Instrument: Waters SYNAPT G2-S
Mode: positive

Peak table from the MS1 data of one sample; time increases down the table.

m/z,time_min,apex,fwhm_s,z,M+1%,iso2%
687.194,5.69,4.1e2,6,-,-,-
980.267,5.70,8.5e2,2,-,-,-
1054.285,5.71,4.8e2,3,-,-,-
951.259,5.71,3.9e2,2,-,-,-
1097.284,5.71,3.8e2,1,-,-,-
710.191,5.71,3.8e2,12,-,-,-
984.250,5.71,3.7e2,3,-,-,-
336.094,5.71,5.3e2,3,-,-,-
1171.320,5.73,7.2e2,1,-,-,-
1095.287,5.73,4.8e2,4,-,-,-
141.034,5.73,6.5e2,12,-,-,-
487.496,5.73,3.9e2,6,-,-,-
1131.290,5.74,5.3e2,2,-,-,-
336.091,5.74,4.9e2,2,-,-,-
1169.314,5.74,4.6e2,4,-,-,-
1098.281,5.74,4.4e2,2,-,-,-
876.246,5.74,6.2e2,3,1,46,-
762.206,5.75,5.5e2,4,-,-,-
537.159,5.75,4.5e2,2,-,-,-
751.217,5.76,4.3e2,4,-,-,-
801.224,5.77,4.4e2,1,-,-,-
349.105,5.78,5.9e2,3,-,-,-
801.229,5.78,5.7e2,4,-,-,-
835.225,5.79,7.8e2,6,1,65,20
538.150,5.79,4.0e2,2,-,-,-
455.110,5.79,3.9e2,2,-,-,-
1171.323,5.80,6.8e2,2,-,-,-
297.141,5.80,5.3e2,3,-,-,-
949.276,5.80,5.7e2,3,-,-,-
983.263,5.80,5.0e2,5,1,78,-
1096.310,5.81,5.2e2,5,-,-,-
1095.309,5.81,4.2e2,5,-,-,-
98.974,5.84,4.3e2,9,-,-,-
980.265,5.88,7.4e2,6,-,-,-
950.264,5.88,7.6e2,3,-,-,-
1056.279,5.89,7.1e2,1,-,-,-
876.237,5.89,4.1e2,1,-,-,-
951.263,5.89,4.0e2,1,-,-,-
411.104,5.89,4.0e2,11,-,-,-
265.045,5.90,5.9e2,10,-,-,-
1171.309,5.90,5.2e2,11,1,57,-
949.250,5.90,5.1e2,2,-,-,-
1025.280,5.90,4.4e2,11,-,-,-
1024.271,5.90,4.1e2,7,-,-,-
1097.311,5.90,4.1e2,6,-,-,-
835.206,5.90,4.4e2,1,-,-,-
258.275,5.90,3.8e2,2,-,-,-
1129.291,5.91,7.0e2,3,-,-,-
1170.314,5.91,5.7e2,1,-,-,-
688.183,5.92,5.0e2,5,-,-,-
119.014,5.92,5.0e2,3,-,-,-
762.198,5.92,4.8e2,2,-,-,-
1022.287,5.93,7.4e2,2,-,-,-
836.215,5.93,5.0e2,1,-,-,-
411.101,5.93,4.2e2,3,-,-,-
1024.283,5.94,6.1e2,7,-,-,-
1056.260,5.94,5.5e2,2,-,-,-
836.219,5.94,5.3e2,2,-,-,-
361.086,5.94,4.9e2,10,-,-,-
71.048,5.94,4.7e2,7,-,-,-
1058.269,5.94,4.0e2,20,-,-,-
980.241,5.94,5.2e2,1,-,-,-
1097.309,5.94,4.1e2,5,-,-,-
1172.307,5.95,4.4e2,1,-,-,-
107.014,5.95,3.8e2,2,-,-,-
455.108,5.95,4.6e2,2,-,-,-
240.263,5.96,6.2e2,17,-,-,-
253.028,5.96,4.2e2,2,-,-,-
951.263,5.96,3.7e2,1,-,-,-
1130.294,5.97,6.5e2,7,-,-,-
950.272,5.97,4.3e2,6,-,-,-
1171.323,5.97,6.2e2,1,-,-,-
1098.298,5.97,5.6e2,12,-,-,-
133.029,5.97,4.8e2,4,-,-,-
983.247,5.97,6.8e2,4,-,-,-
801.225,6.00,4.4e2,4,-,-,-
119.014,6.00,4.0e2,5,-,-,-
612.176,6.01,5.2e2,3,-,-,-
800.230,6.02,5.8e2,12,-,-,-
92.999,6.02,5.6e2,11,-,-,-
1024.271,6.02,4.2e2,1,-,-,-
1131.288,6.02,3.8e2,6,-,-,-
833.235,6.03,6.9e2,4,-,-,-
500.294,6.03,4.1e2,6,-,-,-
612.168,6.03,8.2e2,6,-,-,-
487.498,6.03,4.0e2,1,-,-,-
983.254,6.03,7.3e2,21,1,55,-
237.053,6.04,6.0e2,4,-,-,-
835.208,6.04,5.0e2,3,-,-,-
1055.284,6.04,6.5e2,4,-,-,-
459.466,6.06,6.6e2,5,-,-,-
981.269,6.06,6.4e2,4,-,-,-
949.259,6.06,8.9e2,7,-,-,-
801.235,6.06,5.6e2,2,1,29,-
1128.293,6.06,4.6e2,4,-,-,-
612.176,6.06,4.0e2,4,-,-,-
1131.294,6.06,3.8e2,2,-,-,-
1056.283,6.07,8.0e2,3,-,-,-
762.202,6.09,4.8e2,6,-,-,-
1021.271,6.10,4.8e2,3,-,-,-
1129.291,6.11,6.2e2,5,-,-,-
113.003,6.11,4.5e2,9,-,-,-
876.247,6.12,6.2e2,2,-,-,-
1058.275,6.12,4.3e2,4,-,-,-
536.160,6.12,3.7e2,2,-,-,-
799.229,6.12,7.8e2,2,-,-,-
836.223,6.12,4.5e2,7,-,-,-
1130.282,6.13,4.9e2,6,-,-,-
237.051,6.13,4.4e2,4,-,-,-
537.155,6.13,4.3e2,4,1,48,35
910.236,6.13,4.1e2,6,-,-,-
1097.302,6.14,5.9e2,7,-,-,-
161.041,6.14,6.7e2,4,-,-,-
1024.279,6.17,5.8e2,9,-,-,-
1023.290,6.17,7.9e2,3,-,-,-
237.021,6.17,6.0e2,4,-,-,-
163.039,6.17,3.7e2,5,-,-,-
907.251,6.18,5.7e2,2,-,-,-
762.207,6.19,5.1e2,2,-,-,-
1171.302,6.19,4.0e2,3,-,-,-
115.021,6.19,3.8e2,3,-,-,-
800.234,6.20,5.4e2,2,1,40,53
1097.290,6.20,5.9e2,5,-,-,-
1056.260,6.21,5.2e2,1,-,-,-
835.226,6.22,5.8e2,4,-,-,-
1095.297,6.23,8.1e2,4,-,-,-
1097.304,6.23,5.0e2,4,-,-,-
500.294,6.23,4.2e2,3,-,-,-
284.323,6.24,7.1e2,3,-,-,-
1055.272,6.24,8.1e2,20,-,-,-
949.275,6.24,4.9e2,3,-,-,-
349.108,6.24,4.7e2,4,-,-,-
687.188,6.24,8.0e2,3,-,-,-
459.465,6.24,6.1e2,2,-,-,-
1129.291,6.24,5.5e2,10,1,90,-
1054.269,6.26,8.6e2,2,-,-,-
801.226,6.26,5.8e2,8,-,-,-
1097.291,6.26,6.5e2,3,-,-,-
949.250,6.28,4.4e2,4,-,-,-
688.185,6.28,4.8e2,5,-,-,-
906.250,6.29,7.1e2,6,-,-,-
1054.274,6.29,7.5e2,8,-,-,-
1096.296,6.29,6.8e2,7,1,88,74
1056.277,6.29,5.2e2,3,-,-,-
173.058,6.29,3.8e2,1,-,-,-
874.237,6.30,6.1e2,5,-,-,-
984.258,6.30,4.1e2,9,-,-,-
1170.314,6.32,5.4e2,4,-,-,-
611.167,6.34,5.4e2,4,-,-,-
237.019,6.35,6.9e2,10,-,-,-
119.014,6.35,5.1e2,10,-,-,-
983.253,6.35,7.1e2,8,-,-,-
1129.288,6.35,5.0e2,10,-,-,-
103.019,6.35,4.4e2,4,-,-,-
487.495,6.35,3.9e2,10,-,-,-
1024.283,6.37,5.2e2,8,-,-,-
237.054,6.37,5.5e2,5,-,-,-
1130.275,6.37,4.2e2,2,-,-,-
909.236,6.38,7.1e2,3,-,-,-
800.236,6.38,5.1e2,3,-,-,-
163.039,6.38,4.2e2,6,-,-,-
1057.273,6.38,6.3e2,3,-,-,-
464.273,6.38,6.8e2,2,-,-,-
1022.273,6.39,6.7e2,1,-,-,-
281.045,6.39,3.8e2,2,-,-,-
1054.264,6.39,6.1e2,4,-,-,-
411.102,6.39,4.6e2,5,-,-,-
874.258,6.40,4.6e2,4,-,-,-
1055.281,6.40,5.1e2,2,-,-,-
908.222,6.40,3.9e2,2,-,-,-
875.252,6.41,7.8e2,1,-,-,-
113.003,6.41,6.6e2,2,-,-,-
361.085,6.41,5.3e2,5,-,-,-
1021.282,6.41,8.9e2,12,-,-,-
1054.274,6.42,7.2e2,7,-,-,-
427.072,6.42,4.6e2,3,-,-,-
1025.276,6.42,4.1e2,3,-,-,-
612.168,6.43,5.3e2,13,1,57,-
1169.315,6.43,4.0e2,4,1,48,-
1096.301,6.45,6.2e2,10,-,-,-
983.243,6.45,6.6e2,3,1,60,-
1097.290,6.45,5.0e2,3,1,83,-
947.248,6.45,3.8e2,2,-,-,-
1095.298,6.46,6.8e2,13,-,-,-
909.240,6.46,5.6e2,2,-,-,-
253.026,6.46,4.1e2,2,-,-,-
297.142,6.46,3.7e2,6,-,-,-
1172.307,6.46,3.7e2,2,-,-,-
455.109,6.46,4.6e2,4,-,-,-
799.223,6.47,7.3e2,1,1,55,-
949.254,6.47,7.4e2,2,-,-,-
284.325,6.47,7.2e2,20,-,-,-
1129.299,6.47,4.9e2,1,-,-,-
459.470,6.47,4.1e2,2,-,-,-
361.087,6.48,6.8e2,7,-,-,-
237.053,6.48,6.3e2,3,-,-,-
951.260,6.48,4.1e2,6,-,-,-
129.034,6.48,6.6e2,3,-,-,-
612.173,6.48,5.0e2,2,-,-,-
1171.315,6.48,4.1e2,4,-,-,-
119.014,6.49,6.3e2,5,-,-,-
910.227,6.49,4.6e2,4,1,35,-
800.231,6.49,4.2e2,4,-,-,-
92.999,6.49,6.1e2,6,-,-,-
981.266,6.51,7.6e2,3,-,-,-
1023.292,6.52,5.8e2,4,-,-,-
909.239,6.52,5.6e2,5,-,-,-
874.234,6.52,4.6e2,3,-,-,-
1170.314,6.52,4.6e2,4,-,-,-
98.974,6.52,4.4e2,9,-,-,-
1128.291,6.52,3.8e2,6,-,-,-
536.157,6.56,4.9e2,4,-,-,-
1054.282,6.57,4.4e2,4,-,-,-
686.193,6.58,8.5e2,3,-,-,-
908.251,6.58,4.6e2,4,-,-,-
334.334,6.58,3.8e2,2,-,-,-
909.230,6.59,5.9e2,4,-,-,-
612.174,6.59,5.5e2,3,-,-,-
687.194,6.59,3.8e2,3,-,-,-
762.203,6.59,6.4e2,1,-,-,-
459.465,6.59,6.2e2,12,-,-,-
240.264,6.59,5.2e2,3,-,-,-
1054.270,6.60,6.5e2,2,-,-,-
876.248,6.60,4.6e2,10,-,-,-
103.020,6.61,4.0e2,3,-,-,-
1022.270,6.61,3.9e2,2,-,-,-
337.088,6.61,3.7e2,2,-,-,-
948.256,6.63,6.5e2,2,-,-,-
1056.274,6.63,7.2e2,16,-,-,-
240.262,6.63,4.1e2,4,-,-,-
79.053,6.63,3.8e2,2,-,-,-
1022.282,6.64,7.8e2,4,-,-,-
1023.269,6.64,5.1e2,4,-,-,-
980.260,6.64,7.6e2,2,-,-,-
799.231,6.64,6.2e2,4,-,-,-
265.046,6.64,5.2e2,2,-,-,-
459.465,6.65,4.9e2,3,-,-,-
836.216,6.65,4.4e2,5,-,-,-
163.039,6.65,4.0e2,6,-,-,-
336.095,6.66,5.4e2,3,-,-,-
875.242,6.68,5.5e2,3,-,-,-
71.048,6.68,5.3e2,4,-,-,-
487.496,6.68,3.9e2,5,-,-,-
1129.292,6.69,3.8e2,3,-,-,-
874.239,6.69,4.3e2,3,-,-,-
1097.307,6.69,4.3e2,3,-,-,-
1021.295,6.69,3.7e2,1,-,-,-
908.233,6.70,8.4e2,1,-,-,-
950.256,6.70,4.9e2,4,-,-,-
536.156,6.70,5.2e2,6,-,-,-
1022.292,6.71,5.2e2,6,-,-,-
98.974,6.71,5.0e2,2,-,-,-
799.222,6.71,4.8e2,2,-,-,-
1024.278,6.71,4.3e2,16,1,71,-
284.327,6.71,5.3e2,2,-,-,-
909.241,6.71,5.4e2,9,-,-,-
835.228,6.71,4.5e2,5,-,-,-
486.492,6.72,6.1e2,6,-,-,-
133.028,6.72,4.7e2,2,-,-,-
250.074,6.72,6.9e2,6,-,-,-
119.014,6.72,5.6e2,2,-,-,-
1095.301,6.72,3.7e2,2,-,-,-
873.252,6.74,8.0e2,2,-,-,-
1095.289,6.75,4.7e2,3,-,-,-
980.243,6.75,3.9e2,4,-,-,-
1023.278,6.77,7.1e2,5,-,-,-
800.226,6.79,3.7e2,3,-,-,-
115.019,6.79,8.2e2,9,-,-,-
1022.288,6.79,5.9e2,1,-,-,-
297.142,6.79,4.4e2,7,-,-,-
486.494,6.80,7.6e2,3,-,-,-
983.258,6.80,4.7e2,2,1,76,34
1128.294,6.80,3.8e2,2,-,-,-
1023.280,6.80,8.6e2,5,-,-,-
909.236,6.80,6.1e2,11,-,-,-
761.196,6.80,5.9e2,4,-,-,-
455.107,6.80,4.6e2,6,-,-,-
237.057,6.81,8.4e2,3,-,-,-
1057.273,6.81,4.3e2,11,-,-,-
874.256,6.81,6.4e2,3,-,-,-
297.139,6.81,6.0e2,2,-,-,-
240.263,6.81,5.8e2,3,-,-,-
950.259,6.82,4.5e2,3,-,-,-
612.163,6.82,4.2e2,2,-,-,-
836.226,6.82,4.1e2,4,-,-,-
136.008,6.82,3.8e2,2,-,-,-
1055.270,6.82,6.3e2,4,-,-,-
119.014,6.82,5.8e2,4,-,-,-
984.246,6.83,3.7e2,3,-,-,-
906.251,6.85,5.9e2,3,-,-,-
983.265,6.85,5.0e2,4,-,-,-
687.192,6.85,4.4e2,3,-,-,-
1097.304,6.85,4.2e2,2,-,-,-
113.004,6.86,5.3e2,3,-,-,-
1095.291,6.86,3.7e2,3,-,-,-
1055.278,6.86,5.8e2,2,-,-,-
612.168,6.86,5.6e2,6,-,-,-
81.069,6.86,4.6e2,1,-,-,-
762.205,6.87,4.5e2,3,1,51,-
875.254,6.87,6.2e2,3,-,-,-
1095.302,6.87,4.8e2,6,-,-,-
947.280,6.87,4.0e2,1,-,-,-
536.152,6.88,6.6e2,7,-,-,-
1096.297,6.88,6.3e2,4,-,-,-
800.230,6.88,4.1e2,3,-,-,-
982.255,6.88,7.4e2,11,-,-,-
950.263,6.89,4.6e2,2,1,75,-
801.232,6.89,4.1e2,4,-,-,-
1054.271,6.89,5.5e2,19,-,-,-
279.131,6.89,5.1e2,15,-,-,-
71.048,6.90,4.9e2,4,-,-,-
1056.279,6.90,4.8e2,4,1,55,-
981.244,6.90,4.1e2,3,-,-,-
801.223,6.90,3.9e2,6,-,-,-
411.102,6.90,7.1e2,3,-,-,-
983.250,6.90,5.1e2,3,-,-,-
1024.284,6.90,4.2e2,4,-,-,-
297.141,6.91,4.0e2,6,-,-,-
471.082,6.91,3.9e2,6,-,-,-
1097.294,6.91,5.8e2,4,-,-,-
611.172,6.91,6.5e2,11,-,-,-
265.046,6.91,4.8e2,7,-,-,-
262.057,6.91,4.4e2,1,-,-,-
336.092,6.92,8.5e2,16,-,-,-
835.211,6.93,5.0e2,4,-,-,-
908.225,6.93,5.2e2,3,-,-,-
983.261,6.94,5.0e2,7,-,-,-
799.228,6.94,5.5e2,6,-,-,-
1056.269,6.94,4.9e2,2,-,-,-
1022.282,6.94,6.8e2,11,1,77,-
237.052,6.94,5.2e2,2,-,-,-
119.014,6.96,8.5e2,6,-,-,-
950.270,6.96,4.4e2,4,-,-,-
1054.280,6.96,6.9e2,2,-,-,-
875.253,6.96,5.1e2,5,-,-,-
1097.299,6.96,4.3e2,6,-,-,-
762.207,6.96,3.9e2,1,-,-,-
427.075,6.97,3.7e2,12,-,-,-
875.241,6.97,5.9e2,4,-,-,-
1056.273,6.98,4.5e2,5,-,-,-
1021.280,6.98,7.0e2,7,-,-,-
874.259,6.98,4.2e2,6,-,-,-
115.020,7.00,4.3e2,4,-,-,-
1096.307,7.04,4.4e2,2,-,-,-
949.269,7.04,5.9e2,6,-,-,-
950.258,7.04,4.2e2,2,-,-,-
761.197,7.04,5.9e2,1,1,70,-
471.082,7.04,4.5e2,1,-,-,-
129.035,7.05,6.2e2,5,-,-,-
252.031,7.05,4.3e2,5,-,-,-
981.258,7.05,8.2e2,11,-,-,-
1022.271,7.05,5.2e2,5,-,-,-
906.232,7.06,8.1e2,3,-,-,-
237.054,7.06,5.6e2,3,-,-,-
103.019,7.06,5.3e2,4,-,-,-
214.250,7.08,4.6e2,2,-,-,-
161.041,7.08,7.6e2,4,-,-,-
237.019,7.09,8.7e2,11,-,-,-
336.092,7.09,8.1e2,16,-,-,-
873.254,7.09,5.7e2,4,-,-,-
161.046,7.09,5.6e2,1,-,-,-
612.168,7.09,5.8e2,12,-,-,-
349.105,7.09,6.1e2,9,-,-,-
297.141,7.10,5.2e2,20,-,-,-
550.615,7.10,3.7e2,4,-,-,-
250.073,7.11,5.2e2,9,-,-,-
611.178,7.11,3.7e2,3,-,-,-
875.244,7.11,7.0e2,4,-,-,-
982.260,7.12,6.3e2,3,-,-,-
536.156,7.12,4.2e2,4,-,-,-
1054.279,7.13,4.7e2,2,1,42,-
361.085,7.14,7.5e2,7,-,-,-
113.003,7.14,5.8e2,2,-,-,-
950.264,7.15,4.9e2,2,-,-,-
515.527,7.15,4.7e2,7,-,-,-
427.074,7.15,4.3e2,7,-,-,-
141.034,7.15,8.3e2,3,-,-,-
876.249,7.15,3.8e2,1,-,-,-
948.263,7.16,8.0e2,7,-,-,-
761.210,7.16,5.1e2,2,1,60,-
92.999,7.17,5.4e2,9,-,-,-
612.168,7.17,4.5e2,3,1,45,-
1056.270,7.17,4.8e2,6,-,-,-
250.070,7.17,4.8e2,2,-,-,-
1054.268,7.17,4.4e2,2,-,-,-
471.082,7.17,4.1e2,6,-,-,-
81.069,7.17,3.8e2,3,-,-,-
873.251,7.17,6.1e2,5,-,-,-
687.185,7.17,5.8e2,4,-,-,-
173.059,7.20,4.0e2,4,-,-,-
1055.276,7.20,6.1e2,5,-,-,-
686.193,7.20,5.5e2,2,-,-,-
949.268,7.20,4.5e2,7,1,50,52
982.253,7.23,6.8e2,5,-,-,-
465.270,7.23,4.2e2,4,1,40,-
240.264,7.23,4.1e2,6,-,-,-
262.060,7.23,4.1e2,1,-,-,-
71.048,7.24,5.2e2,2,-,-,-
265.045,7.24,5.1e2,4,-,-,-
610.174,7.25,6.4e2,2,-,-,-
